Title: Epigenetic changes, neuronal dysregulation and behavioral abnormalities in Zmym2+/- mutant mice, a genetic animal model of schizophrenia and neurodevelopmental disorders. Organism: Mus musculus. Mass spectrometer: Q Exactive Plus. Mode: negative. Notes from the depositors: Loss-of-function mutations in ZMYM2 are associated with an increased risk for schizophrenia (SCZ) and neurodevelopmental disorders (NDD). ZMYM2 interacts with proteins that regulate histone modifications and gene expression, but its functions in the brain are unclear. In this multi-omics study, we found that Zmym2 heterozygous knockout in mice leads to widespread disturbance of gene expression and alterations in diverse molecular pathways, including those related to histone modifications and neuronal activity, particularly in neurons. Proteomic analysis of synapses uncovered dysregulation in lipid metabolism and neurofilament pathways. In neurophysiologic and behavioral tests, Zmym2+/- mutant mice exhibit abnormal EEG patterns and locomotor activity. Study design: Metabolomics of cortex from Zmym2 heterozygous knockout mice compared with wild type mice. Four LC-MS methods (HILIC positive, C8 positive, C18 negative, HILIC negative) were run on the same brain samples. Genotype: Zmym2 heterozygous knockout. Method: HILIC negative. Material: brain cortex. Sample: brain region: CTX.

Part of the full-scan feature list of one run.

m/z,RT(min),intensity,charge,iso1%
99.009,4.41,2.6e5,-,-
156.078,4.41,2.1e5,-,-
170.960,4.41,1.3e5,-,-
255.108,4.42,5.2e5,1,11
156.952,4.42,1.2e5,-,-
76.970,4.43,7.3e5,-,-
283.069,4.44,8.8e5,1,14
123.991,4.44,9.4e5,-,-
115.004,4.45,6.6e5,-,-
142.999,4.45,4.1e5,-,-
127.001,4.45,2.0e5,-,-
122.976,4.45,2.3e5,-,-
97.988,4.46,4.3e5,1,7
73.029,4.46,2.3e5,-,-
123.992,4.47,9.3e5,-,-
95.997,4.47,1.4e5,-,-
129.019,4.48,4.6e5,-,-
101.024,4.48,3.9e5,-,-
99.009,4.48,3.8e5,-,-
147.030,4.48,2.3e5,-,-
101.024,4.49,3.7e5,-,-
363.075,4.49,3.3e5,-,-
73.030,4.49,2.9e5,-,-
191.020,4.49,2.5e5,1,14
437.075,4.50,6.5e5,-,-
129.019,4.50,4.7e5,-,-
324.093,4.50,4.2e5,-,-
154.062,4.50,3.7e5,1,8
122.976,4.50,2.4e5,-,-
459.027,4.50,2.0e5,-,-
76.970,4.50,9.6e5,-,-
295.020,4.50,2.0e5,-,-
110.985,4.50,1.2e5,-,-
130.087,4.51,2.8e5,-,-
142.999,4.51,5.7e5,-,-
355.042,4.52,1.4e6,1,12
101.024,4.52,3.7e5,-,-
73.029,4.52,2.6e5,1,5
569.067,4.52,2.0e5,-,-
272.600,4.52,1.5e5,-,-
273.473,4.52,1.2e5,-,-
436.079,4.52,1.9e5,-,-
358.016,4.52,1.7e5,-,-
71.014,4.52,6.4e5,-,-
97.988,4.52,3.5e5,-,-
122.976,4.52,2.7e5,-,-
196.055,4.52,1.3e5,1,23
377.024,4.53,2.7e5,-,-
131.083,4.53,7.4e5,-,-
123.992,4.55,8.8e5,-,-
71.014,4.55,7.2e5,1,5
129.019,4.55,5.1e5,1,9
437.045,4.55,2.2e5,-,-
287.052,4.55,1.5e5,-,-
438.079,4.55,1.4e5,1,22
142.999,4.55,1.5e6,-,-
99.009,4.55,8.3e5,-,-
111.020,4.55,6.6e5,1,7
124.988,4.55,2.1e5,-,-
124.999,4.56,1.1e6,-,-
97.988,4.56,4.2e5,1,6
73.030,4.56,2.9e5,-,-
337.078,4.56,1.7e5,-,-
136.937,4.56,1.4e5,-,-
173.105,4.56,8.0e5,-,-
83.014,4.57,1.5e5,-,-
234.922,4.57,1.5e5,-,-
129.019,4.58,4.6e5,-,-
94.981,4.58,7.4e5,-,-
257.987,4.58,2.3e5,1,12
136.937,4.58,1.5e5,-,-
232.925,4.59,1.2e6,-,-
173.958,4.59,9.2e5,-,-
174.955,4.59,6.4e5,-,-
200.990,4.59,2.8e5,-,-
223.020,4.59,3.9e5,-,-
193.054,4.59,2.7e5,-,-
310.077,4.59,1.9e5,1,16
113.022,4.59,1.4e5,-,-
124.999,4.60,1.0e6,-,-
99.006,4.60,4.1e5,-,-
253.021,4.60,2.6e5,-,-
233.924,4.60,1.9e5,1,16
305.024,4.60,1.8e5,-,-
181.010,4.60,1.7e5,-,-
169.963,4.60,1.7e5,-,-
176.043,4.60,4.5e5,1,17
129.019,4.60,4.0e5,-,-
122.976,4.60,3.0e5,-,-
285.047,4.60,2.9e5,-,-
187.973,4.60,2.9e5,1,19
263.013,4.60,1.2e5,-,-
73.030,4.61,2.7e5,-,-
246.941,4.61,2.6e5,-,-
254.961,4.61,2.6e5,-,-
75.009,4.61,2.3e5,-,-
156.944,4.61,5.7e5,-,-
226.103,4.61,3.6e5,1,5
292.892,4.61,2.2e5,-,-
124.007,4.61,1.9e5,-,-
115.004,4.62,1.5e6,-,-
76.970,4.62,8.4e5,-,-
188.971,4.62,2.1e5,-,-
136.937,4.62,1.4e5,-,-
122.976,4.63,3.2e5,-,-
130.087,4.63,2.3e5,-,-
129.019,4.63,3.4e5,-,-
89.024,4.64,1.5e6,-,-
155.947,4.64,9.2e5,-,-
101.024,4.64,3.3e5,-,-
174.962,4.64,1.5e5,-,-
142.999,4.65,8.7e5,-,-
99.008,4.65,4.2e5,-,-
122.976,4.65,3.2e5,-,-
136.937,4.66,1.4e5,-,-
524.300,4.66,2.9e5,-,-
130.087,4.66,2.8e5,-,-
276.943,4.66,1.5e5,-,-
194.940,4.67,1.2e5,-,-
71.014,4.67,5.1e5,-,-
99.009,4.67,4.1e5,-,-
129.019,4.67,3.3e5,-,-
87.009,4.68,1.1e6,-,-
76.970,4.68,9.1e5,-,-
123.992,4.68,8.8e5,-,-
142.999,4.69,6.7e5,-,-
129.019,4.69,3.7e5,-,-
122.976,4.69,2.9e5,-,-
73.029,4.69,2.8e5,-,-
143.021,4.69,1.3e5,-,-
87.009,4.70,1.2e6,-,-
568.269,4.70,9.2e5,1,33
127.001,4.70,2.1e5,-,-
333.060,4.70,8.4e5,1,11
73.030,4.70,3.0e5,-,-
122.976,4.70,2.6e5,-,-
590.251,4.70,1.4e5,1,34
522.284,4.72,1.5e5,-,-
87.009,4.73,1.5e6,-,-
142.999,4.73,7.1e5,-,-
287.052,4.73,1.2e5,-,-
94.981,4.74,8.1e5,-,-
99.008,4.74,3.9e5,-,-
97.988,4.74,3.8e5,-,-
101.024,4.74,3.4e5,1,7
136.937,4.74,1.2e5,-,-
76.970,4.74,9.5e5,-,-
108.020,4.75,1.0e6,-,-
124.999,4.75,1.0e6,-,-
123.991,4.75,9.0e5,-,-
111.020,4.75,6.3e5,1,5
177.029,4.75,3.0e5,-,-
85.030,4.75,2.1e5,-,-
95.997,4.75,1.4e5,-,-
71.014,4.76,6.9e5,-,-
73.029,4.76,3.3e5,-,-
174.017,4.76,2.3e5,-,-
112.988,4.76,1.7e5,-,-
97.988,4.76,3.7e5,-,-
130.087,4.77,2.4e5,-,-
75.009,4.77,1.8e5,-,-
174.800,4.77,1.3e5,-,-
113.024,4.78,2.1e5,-,-
97.988,4.79,3.4e5,-,-
123.991,4.79,8.6e5,-,-
173.958,4.79,4.8e5,-,-
241.012,4.80,1.3e6,-,-
323.015,4.80,1.4e5,-,-
108.020,4.80,1.4e6,-,-
152.023,4.80,9.3e5,-,-
142.999,4.80,6.5e5,-,-
97.988,4.81,3.4e5,-,-
99.006,4.81,3.5e5,-,-
130.087,4.81,2.3e5,-,-
246.981,4.82,3.0e5,-,-
76.970,4.82,1.1e6,-,-
94.981,4.82,8.2e5,-,-
124.999,4.83,9.1e5,-,-
130.087,4.83,2.4e5,-,-
236.004,4.83,4.2e5,-,-
325.042,4.83,2.7e5,-,-
151.033,4.84,4.7e5,-,-
204.971,4.84,2.0e5,-,-
151.037,4.84,1.2e5,-,-
97.988,4.84,3.1e5,1,7
76.970,4.85,9.8e5,-,-
286.974,4.85,1.5e5,-,-
73.029,4.85,3.0e5,-,-
130.087,4.85,2.6e5,-,-
122.976,4.86,2.7e5,-,-
173.958,4.86,4.5e5,-,-
328.985,4.86,1.9e5,1,13
129.019,4.87,2.7e5,-,-
105.019,4.87,2.1e5,-,-
410.988,4.87,1.7e5,-,-
142.999,4.87,1.1e6,-,-
99.008,4.87,5.3e5,-,-
89.024,4.88,1.4e6,-,-
112.052,4.88,4.9e5,-,-
76.970,4.88,9.8e5,-,-
